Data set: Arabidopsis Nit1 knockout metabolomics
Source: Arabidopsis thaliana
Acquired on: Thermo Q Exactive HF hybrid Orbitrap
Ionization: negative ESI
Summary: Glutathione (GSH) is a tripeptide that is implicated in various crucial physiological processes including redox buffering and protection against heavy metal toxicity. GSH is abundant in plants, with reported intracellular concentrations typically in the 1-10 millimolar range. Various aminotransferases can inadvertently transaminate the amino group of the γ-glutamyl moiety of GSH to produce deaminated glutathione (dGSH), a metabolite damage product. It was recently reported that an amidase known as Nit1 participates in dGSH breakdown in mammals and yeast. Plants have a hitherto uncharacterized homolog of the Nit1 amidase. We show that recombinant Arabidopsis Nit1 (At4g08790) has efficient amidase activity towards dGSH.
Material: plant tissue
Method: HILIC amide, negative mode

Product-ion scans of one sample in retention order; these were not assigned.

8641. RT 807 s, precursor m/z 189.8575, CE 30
strong (>30%): 143.864 161.875
medium (5-30%): 61.987 189.858

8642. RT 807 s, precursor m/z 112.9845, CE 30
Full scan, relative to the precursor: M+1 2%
strong (>30%): 52.218 68.995 70.323 72.753

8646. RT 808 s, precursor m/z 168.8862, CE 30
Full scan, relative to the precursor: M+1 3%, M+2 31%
strong (>30%): 122.893
medium (5-30%): 61.987

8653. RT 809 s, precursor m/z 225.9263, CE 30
strong (>30%): 61.987 225.926

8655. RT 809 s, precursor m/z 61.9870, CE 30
strong (>30%): 61.987

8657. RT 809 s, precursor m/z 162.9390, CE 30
strong (>30%): 61.987

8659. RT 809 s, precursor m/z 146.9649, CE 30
strong (>30%): 61.987

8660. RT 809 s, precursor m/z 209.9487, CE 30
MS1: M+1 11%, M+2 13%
strong (>30%): 61.987 209.949

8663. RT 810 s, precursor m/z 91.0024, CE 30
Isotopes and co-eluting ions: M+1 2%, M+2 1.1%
strong (>30%): 88.328

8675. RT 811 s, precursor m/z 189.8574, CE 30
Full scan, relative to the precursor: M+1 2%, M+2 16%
strong (>30%): 143.864 161.875
medium (5-30%): 61.987 189.858

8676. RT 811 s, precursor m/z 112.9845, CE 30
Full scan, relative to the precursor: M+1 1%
strong (>30%): 55.572 59.054 68.995

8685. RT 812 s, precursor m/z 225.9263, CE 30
strong (>30%): 61.987 225.926

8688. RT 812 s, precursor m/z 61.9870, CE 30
strong (>30%): 61.987

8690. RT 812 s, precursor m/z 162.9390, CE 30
strong (>30%): 61.987

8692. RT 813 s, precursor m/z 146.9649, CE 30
strong (>30%): 61.987

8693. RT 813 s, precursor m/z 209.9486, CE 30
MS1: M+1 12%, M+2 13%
strong (>30%): 61.987 209.949

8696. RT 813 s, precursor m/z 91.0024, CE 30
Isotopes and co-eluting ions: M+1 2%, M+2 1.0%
strong (>30%): 55.973 76.358

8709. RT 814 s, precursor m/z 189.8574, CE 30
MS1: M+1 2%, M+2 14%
strong (>30%): 143.864 161.875
medium (5-30%): 61.987 189.857

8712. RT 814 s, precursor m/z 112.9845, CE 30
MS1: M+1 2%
strong (>30%): 53.467 68.994 83.439 85.549

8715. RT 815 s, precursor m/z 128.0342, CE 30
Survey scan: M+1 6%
strong (>30%): 128.034
weak (<5%): 115.798

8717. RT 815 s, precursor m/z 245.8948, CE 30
strong (>30%): 61.987 199.901 245.895

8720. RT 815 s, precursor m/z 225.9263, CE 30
strong (>30%): 61.987 225.926

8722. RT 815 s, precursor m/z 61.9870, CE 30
strong (>30%): 61.987

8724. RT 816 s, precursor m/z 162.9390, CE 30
strong (>30%): 61.987

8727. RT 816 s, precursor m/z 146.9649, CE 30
strong (>30%): 61.987

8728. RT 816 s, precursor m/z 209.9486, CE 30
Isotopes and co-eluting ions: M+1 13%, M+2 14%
strong (>30%): 61.987 209.949

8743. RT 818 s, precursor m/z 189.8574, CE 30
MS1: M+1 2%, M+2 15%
strong (>30%): 143.864 161.875
medium (5-30%): 61.987 189.858

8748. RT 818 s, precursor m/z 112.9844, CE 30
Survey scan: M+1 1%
strong (>30%): 58.897 71.444 74.832 96.934 97.366

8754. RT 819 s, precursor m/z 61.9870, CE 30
strong (>30%): 61.987

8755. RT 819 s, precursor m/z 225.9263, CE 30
strong (>30%): 61.987 225.926

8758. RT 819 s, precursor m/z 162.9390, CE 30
strong (>30%): 61.987

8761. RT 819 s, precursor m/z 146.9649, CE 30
strong (>30%): 61.987

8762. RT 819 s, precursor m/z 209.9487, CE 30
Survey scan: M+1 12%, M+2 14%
strong (>30%): 61.987 209.949

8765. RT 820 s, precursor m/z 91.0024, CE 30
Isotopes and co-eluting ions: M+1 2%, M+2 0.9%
strong (>30%): 53.402 62.318 64.581

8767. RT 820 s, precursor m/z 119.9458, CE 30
strong (>30%): 61.987
medium (5-30%): 57.735 69.538 96.892 105.138 107.751

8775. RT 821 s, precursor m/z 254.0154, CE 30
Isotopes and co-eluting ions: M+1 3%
strong (>30%): 61.987
medium (5-30%): 217.849
weak (<5%): 59.371

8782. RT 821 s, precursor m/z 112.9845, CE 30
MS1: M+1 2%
strong (>30%): 51.806 68.995

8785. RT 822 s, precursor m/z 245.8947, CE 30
strong (>30%): 61.987 199.901 245.895

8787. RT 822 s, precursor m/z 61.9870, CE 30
strong (>30%): 61.987

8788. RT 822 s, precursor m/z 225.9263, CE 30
strong (>30%): 61.987 225.926

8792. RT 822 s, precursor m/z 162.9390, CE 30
strong (>30%): 61.987

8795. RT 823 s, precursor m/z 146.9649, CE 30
strong (>30%): 61.987

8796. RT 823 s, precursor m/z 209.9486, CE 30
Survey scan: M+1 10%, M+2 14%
strong (>30%): 61.987 209.949

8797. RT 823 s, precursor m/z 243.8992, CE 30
strong (>30%): 61.987 197.906 243.899

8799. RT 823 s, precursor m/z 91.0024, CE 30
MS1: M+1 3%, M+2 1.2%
strong (>30%): 74.990 83.429 88.111

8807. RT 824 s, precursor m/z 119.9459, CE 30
strong (>30%): 61.987
medium (5-30%): 61.490 62.028 80.272 100.596 109.915

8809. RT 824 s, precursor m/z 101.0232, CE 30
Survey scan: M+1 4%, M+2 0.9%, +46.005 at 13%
strong (>30%): 59.013 73.028 101.023
medium (5-30%): 72.992

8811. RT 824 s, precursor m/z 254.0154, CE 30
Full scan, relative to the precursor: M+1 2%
strong (>30%): 61.987
medium (5-30%): 217.849
weak (<5%): 140.887

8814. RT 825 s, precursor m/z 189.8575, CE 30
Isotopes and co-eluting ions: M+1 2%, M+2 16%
strong (>30%): 143.864 161.875
medium (5-30%): 61.987 189.858

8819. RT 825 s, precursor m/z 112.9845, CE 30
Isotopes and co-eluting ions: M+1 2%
strong (>30%): 52.866 66.720 68.994 69.289 74.692 85.028 96.673

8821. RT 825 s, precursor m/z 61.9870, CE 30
strong (>30%): 61.987

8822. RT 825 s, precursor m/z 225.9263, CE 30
strong (>30%): 61.987 225.926

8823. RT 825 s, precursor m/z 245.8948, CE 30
strong (>30%): 61.987 199.901 245.895

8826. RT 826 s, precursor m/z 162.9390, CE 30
strong (>30%): 61.987

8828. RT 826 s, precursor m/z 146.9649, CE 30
strong (>30%): 61.987

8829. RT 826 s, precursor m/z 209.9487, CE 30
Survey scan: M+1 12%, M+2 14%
strong (>30%): 61.987 209.949

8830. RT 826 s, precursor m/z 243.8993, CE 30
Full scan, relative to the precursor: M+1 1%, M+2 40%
strong (>30%): 61.987 197.906 243.899

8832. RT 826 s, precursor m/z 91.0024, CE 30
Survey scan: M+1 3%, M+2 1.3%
strong (>30%): 55.974 74.925 81.378 85.497

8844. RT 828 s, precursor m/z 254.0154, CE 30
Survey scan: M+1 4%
strong (>30%): 61.987
medium (5-30%): 217.851

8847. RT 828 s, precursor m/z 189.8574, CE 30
strong (>30%): 143.864 161.875
medium (5-30%): 61.987 189.857

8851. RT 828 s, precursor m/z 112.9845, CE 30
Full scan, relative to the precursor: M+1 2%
strong (>30%): 59.321 68.995

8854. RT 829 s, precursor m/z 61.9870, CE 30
strong (>30%): 61.987

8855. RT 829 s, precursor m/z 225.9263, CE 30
strong (>30%): 61.987 225.926
